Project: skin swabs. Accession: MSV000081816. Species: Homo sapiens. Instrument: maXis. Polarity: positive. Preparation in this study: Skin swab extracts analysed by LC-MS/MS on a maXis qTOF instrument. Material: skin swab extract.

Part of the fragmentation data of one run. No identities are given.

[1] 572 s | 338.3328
MZ = np.array([303.011, 298.926, 297.295, 265.257, 262.053, 258.031, 253.124, 248.041, 212.196, 199.183, 168.068, 111.115, 97.101])
abundance = np.array([18, 47, 34, 55, 71, 33, 88, 60, 47, 49, 86, 53, 100])

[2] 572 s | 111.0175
MZ = np.array([111.016, 100.087, 98.005, 91.004, 87.998])
abundance = np.array([100, 33, 80, 97, 28])

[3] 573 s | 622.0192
MZ = np.array([622.027, 619.410, 618.477, 603.404, 561.267, 559.947, 541.012, 535.402, 505.316, 493.412, 450.248, 437.268, 419.260, 394.035, 354.026, 351.963, 303.969, 269.936, 176.088, 173.082, 164.918, 115.962])
abundance = np.array([100, 21, 6, 9, 10, 10, 7, 6, 8, 15, 7, 10, 9, 7, 6, 10, 14, 16, 10, 10, 6, 12])

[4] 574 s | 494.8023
MZ = np.array([492.382, 491.805, 490.791, 489.797, 489.219, 487.834, 472.800, 471.801, 454.874, 453.787, 414.991, 408.784, 381.792, 363.787, 336.795, 319.793, 318.784, 303.161, 274.802, 273.793, 246.801, 217.798])
abundance = np.array([26, 26, 30, 100, 18, 22, 23, 36, 20, 60, 18, 37, 34, 41, 51, 20, 38, 22, 33, 20, 28, 18])

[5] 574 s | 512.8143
MZ = np.array([510.409, 501.831, 498.399, 493.451, 487.818, 471.791, 470.381, 469.381, 444.960, 387.228, 369.781, 322.210, 288.179, 281.246, 281.149, 277.083, 274.805, 265.258, 229.816, 223.875, 203.108, 174.955])
abundance = np.array([58, 48, 41, 58, 100, 37, 52, 62, 65, 75, 65, 72, 43, 37, 60, 79, 61, 42, 38, 50, 41, 60])

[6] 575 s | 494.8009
MZ = np.array([494.801, 492.553, 492.394, 490.802, 489.812, 488.821, 471.790, 453.789, 449.347, 424.810, 387.355, 379.801, 363.791, 317.795, 290.108, 280.848, 246.811, 190.870, 187.028, 179.059, 124.089, 98.982])
abundance = np.array([38, 23, 21, 62, 100, 23, 39, 20, 23, 24, 20, 30, 37, 21, 22, 28, 30, 20, 24, 25, 32, 23])

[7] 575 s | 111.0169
MZ = np.array([100.948])
abundance = np.array([100])

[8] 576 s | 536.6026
MZ = np.array([512.819, 490.819, 489.799, 487.803, 472.794, 471.799, 453.783, 426.804, 408.787, 393.109, 379.776, 363.786, 361.799, 336.793, 318.792, 290.791, 284.331, 282.283, 280.869, 274.805, 262.858, 262.799])
abundance = np.array([31, 46, 98, 25, 27, 31, 40, 36, 56, 23, 35, 32, 27, 27, 100, 26, 27, 58, 25, 34, 25, 22])

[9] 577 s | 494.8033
MZ = np.array([492.495, 489.821, 487.969, 465.773, 451.804, 426.803, 413.816, 363.793, 343.990, 319.793, 318.792, 309.983, 308.054, 295.243, 274.812, 263.068, 253.088, 216.794, 191.926, 132.992, 101.061, 83.080])
abundance = np.array([32, 56, 25, 43, 26, 36, 32, 44, 35, 38, 100, 30, 37, 27, 25, 32, 30, 26, 38, 27, 37, 26])

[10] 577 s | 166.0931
MZ = np.array([166.096, 134.030, 124.079, 122.055, 115.964, 108.040])
abundance = np.array([100, 17, 21, 16, 10, 23])

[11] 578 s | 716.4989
MZ = np.array([713.461, 675.493, 601.427, 583.870, 557.399, 445.309, 443.842, 415.323, 371.238, 349.279, 301.216, 290.245, 243.174, 233.175, 231.194, 214.153, 175.131, 174.159, 173.153, 117.091, 115.110, 81.027])
abundance = np.array([12, 9, 11, 9, 10, 17, 10, 9, 8, 10, 14, 10, 10, 14, 23, 35, 26, 16, 100, 21, 56, 9])

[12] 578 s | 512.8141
MZ = np.array([510.507, 509.500, 487.813, 471.799, 469.381, 457.102, 435.268, 429.824, 408.786, 329.204, 323.226, 314.755, 282.274, 275.099, 274.800, 271.280, 246.803, 228.121, 228.027, 212.032, 189.951, 182.977])
abundance = np.array([100, 26, 28, 36, 23, 25, 24, 21, 27, 25, 27, 21, 31, 20, 27, 21, 26, 20, 21, 27, 24, 26])

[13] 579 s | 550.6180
MZ = np.array([550.625, 548.610, 539.517, 539.485, 533.510, 527.991, 501.751, 444.994, 320.030, 312.927, 307.210, 299.347, 298.346, 296.332, 294.319, 268.257, 228.124, 209.011, 141.160, 133.976, 113.134, 107.965])
abundance = np.array([94, 100, 7, 4, 3, 3, 3, 3, 3, 4, 3, 3, 8, 6, 6, 3, 6, 3, 3, 4, 3, 4])

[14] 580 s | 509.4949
MZ = np.array([507.230, 489.817, 469.371, 464.999, 443.158, 425.897, 406.796, 392.856, 342.052, 291.160, 290.044, 283.061, 282.278, 281.296, 266.210, 254.249, 253.257, 227.219, 183.216, 161.127, 99.117, 85.099])
abundance = np.array([33, 27, 50, 27, 36, 39, 30, 28, 30, 35, 35, 32, 38, 30, 44, 100, 30, 43, 30, 37, 40, 48])

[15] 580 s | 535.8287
MZ = np.array([533.434, 512.824, 507.827, 494.801, 489.809, 487.809, 471.800, 453.786, 426.795, 408.790, 406.789, 397.796, 379.974, 363.790, 318.790, 282.275, 273.792, 261.778, 256.828, 246.805, 228.116, 95.081])
abundance = np.array([20, 25, 33, 19, 100, 42, 45, 33, 37, 34, 31, 20, 19, 49, 35, 43, 32, 18, 21, 44, 35, 26])

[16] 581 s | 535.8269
MZ = np.array([507.821, 494.810, 489.807, 487.818, 473.844, 471.799, 453.790, 408.790, 363.783, 361.789, 318.789, 290.790, 282.273, 281.286, 274.800, 273.792, 272.807, 262.852, 256.271, 215.789, 201.863, 172.855])
abundance = np.array([26, 19, 78, 27, 19, 100, 39, 47, 20, 18, 56, 23, 43, 22, 35, 20, 18, 20, 21, 24, 18, 27])

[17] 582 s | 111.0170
MZ = np.array([111.017, 98.006, 93.892, 89.001, 88.005, 85.037])
abundance = np.array([77, 100, 7, 44, 86, 90])

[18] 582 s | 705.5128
MZ = np.array([703.627, 702.064, 582.437, 581.406, 547.344, 537.249, 532.744, 522.392, 443.322, 442.862, 438.290, 343.021, 330.978, 315.232, 233.171, 217.175, 175.132, 173.153, 117.091, 115.108, 115.081, 107.964])
abundance = np.array([12, 16, 19, 14, 22, 15, 12, 12, 12, 12, 13, 15, 13, 17, 37, 19, 34, 100, 37, 25, 16, 15])

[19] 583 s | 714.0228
MZ = np.array([601.435, 444.294, 347.271, 329.209, 312.223, 289.238, 272.702, 272.197, 261.196, 255.155, 251.237, 247.189, 243.175, 233.172, 231.190, 214.157, 175.130, 174.154, 173.151, 157.080, 115.109, 101.095])
abundance = np.array([7, 6, 8, 8, 12, 14, 20, 27, 8, 10, 9, 8, 17, 12, 11, 15, 7, 20, 100, 7, 36, 9])

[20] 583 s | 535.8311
MZ = np.array([490.808, 489.801, 471.800, 455.802, 453.784, 426.794, 408.784, 406.793, 397.794, 381.816, 363.788, 336.803, 335.097, 318.792, 299.302, 298.335, 289.809, 283.286, 282.278, 281.290, 274.803, 228.117])
abundance = np.array([34, 79, 62, 16, 46, 32, 37, 19, 14, 15, 60, 24, 15, 53, 15, 16, 17, 16, 100, 22, 18, 22])

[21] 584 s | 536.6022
MZ = np.array([512.818, 490.808, 489.808, 487.803, 477.306, 471.802, 453.789, 452.014, 426.791, 408.785, 404.056, 363.794, 319.795, 318.788, 308.800, 283.280, 282.277, 274.797, 265.019, 228.118, 207.064, 130.056])
abundance = np.array([11, 13, 100, 15, 11, 47, 16, 10, 21, 24, 12, 24, 14, 33, 16, 12, 47, 25, 9, 15, 8, 9])

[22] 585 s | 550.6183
MZ = np.array([550.623, 548.608, 547.593, 546.634, 518.427, 511.102, 509.713, 493.820, 490.198, 348.188, 345.120, 307.866, 298.342, 294.311, 269.086, 268.896, 268.005, 246.043, 232.914, 228.115, 187.025, 125.077])
abundance = np.array([100, 63, 2, 2, 2, 3, 2, 2, 3, 3, 3, 2, 6, 2, 2, 3, 2, 2, 2, 9, 2, 3])

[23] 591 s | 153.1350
MZ = np.array([153.138, 133.926, 116.968])
abundance = np.array([100, 13, 8])

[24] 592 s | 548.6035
MZ = np.array([548.610, 546.586, 546.284, 541.992, 539.478, 529.011, 527.983, 379.978, 344.081, 335.128, 306.144, 305.132, 298.342, 297.329, 296.326, 285.106, 235.098, 228.119, 212.821, 208.068, 190.893, 117.964])
abundance = np.array([100, 4, 2, 3, 2, 3, 3, 2, 2, 3, 4, 3, 9, 2, 4, 2, 2, 6, 3, 2, 2, 2])

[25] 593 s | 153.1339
MZ = np.array([153.135, 133.971])
abundance = np.array([100, 9])

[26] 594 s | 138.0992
MZ = np.array([138.101, 96.078, 80.946])
abundance = np.array([100, 20, 36])

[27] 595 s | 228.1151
MZ = np.array([211.125, 200.973, 189.115, 187.018, 175.105, 165.962, 158.961, 143.955, 111.076, 104.958, 90.976])
abundance = np.array([69, 100, 22, 20, 20, 14, 27, 24, 20, 34, 47])

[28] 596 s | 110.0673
MZ = np.array([110.070, 100.946, 80.936])
abundance = np.array([100, 6, 4])

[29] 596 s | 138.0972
MZ = np.array([138.101, 123.065, 95.082])
abundance = np.array([100, 8, 5])

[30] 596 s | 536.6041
MZ = np.array([536.608, 534.083, 494.995, 489.801, 488.796, 408.772, 381.791, 363.781, 352.798, 332.831, 298.343, 291.807, 284.328, 283.279, 264.267, 263.894, 260.786, 246.806, 231.773, 229.800, 226.950, 208.890])
abundance = np.array([100, 3, 3, 8, 5, 3, 3, 6, 3, 3, 3, 3, 4, 3, 3, 3, 3, 4, 3, 3, 4, 3])

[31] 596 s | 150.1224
MZ = np.array([133.071, 124.118, 123.957, 122.090, 109.072])
abundance = np.array([84, 48, 47, 37, 100])

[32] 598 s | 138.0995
MZ = np.array([138.100, 126.970, 125.962, 116.982, 116.972, 115.961, 96.935, 81.916])
abundance = np.array([100, 30, 21, 10, 12, 29, 12, 13])

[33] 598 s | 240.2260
MZ = np.array([234.976, 230.940, 218.983, 201.120, 198.223, 181.134, 158.963, 156.884, 144.986, 140.993, 139.987, 133.080, 111.115, 90.976])
abundance = np.array([14, 37, 8, 11, 43, 23, 11, 16, 28, 26, 30, 10, 21, 100])

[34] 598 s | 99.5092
MZ = np.array([97.099, 97.009, 91.004, 89.001, 88.002, 87.001, 84.992, 83.990, 79.995, 78.996, 74.935])
abundance = np.array([8, 100, 23, 10, 50, 16, 9, 9, 11, 10, 18])

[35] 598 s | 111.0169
MZ = np.array([111.019, 109.017, 106.014, 101.009, 100.956, 100.012, 99.012, 98.959, 98.005, 97.009, 96.009, 92.005, 91.006, 90.008, 88.999, 88.003, 87.002, 85.005, 83.995, 79.996, 78.996])
abundance = np.array([100, 8, 5, 3, 2, 27, 9, 5, 10, 16, 2, 2, 12, 3, 6, 23, 17, 2, 4, 4, 5])

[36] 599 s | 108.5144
MZ = np.array([98.011, 95.954, 89.989, 89.010, 87.001])
abundance = np.array([100, 26, 18, 20, 3])

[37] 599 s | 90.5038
MZ = np.array([89.003, 88.002, 87.003, 84.991, 83.994, 82.997, 78.996])
abundance = np.array([20, 100, 20, 12, 18, 18, 10])

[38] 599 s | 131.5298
MZ = np.array([128.962, 127.975, 126.969, 124.961, 118.968, 118.027, 117.960, 116.971, 115.964, 112.015, 111.018, 110.931, 110.018, 110.009, 109.018, 101.011, 100.012, 98.939, 92.003, 88.008, 84.942, 78.997])
abundance = np.array([3, 3, 13, 12, 5, 3, 4, 9, 8, 33, 100, 4, 9, 7, 4, 10, 24, 3, 3, 7, 4, 8])

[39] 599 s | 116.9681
MZ = np.array([116.971, 113.971, 108.957, 106.944, 98.960, 95.949])
abundance = np.array([100, 23, 24, 7, 52, 23])

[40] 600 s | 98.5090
MZ = np.array([97.007, 96.007, 90.005, 88.998, 88.001, 87.003, 78.996, 76.998])
abundance = np.array([17, 31, 12, 16, 83, 100, 16, 12])

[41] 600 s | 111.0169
MZ = np.array([111.018, 109.017, 107.012, 102.032, 101.960, 101.009, 100.950, 100.010, 99.012, 98.956, 97.010, 96.935, 96.008, 92.006, 90.004, 89.008, 88.004, 87.001, 79.995, 79.014, 77.996])
abundance = np.array([100, 27, 8, 7, 5, 6, 6, 48, 49, 8, 25, 9, 11, 11, 8, 14, 13, 52, 8, 7, 26])

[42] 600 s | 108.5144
MZ = np.array([100.019, 99.948, 98.005, 97.948, 91.088, 89.006, 87.002, 86.009, 82.996, 82.012, 81.936, 77.995])
abundance = np.array([7, 13, 3, 10, 5, 18, 100, 37, 12, 10, 13, 44])

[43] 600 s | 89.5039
MZ = np.array([88.004, 87.972, 87.001, 83.996, 83.097, 82.995, 82.973, 80.916, 79.018, 77.996])
abundance = np.array([15, 5, 100, 7, 3, 25, 6, 5, 3, 24])

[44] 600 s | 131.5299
MZ = np.array([127.974, 127.958, 126.964, 115.962, 113.962, 111.018, 110.016, 108.957, 103.964, 100.011, 90.900, 89.937])
abundance = np.array([22, 17, 25, 23, 100, 25, 25, 31, 29, 25, 18, 25])
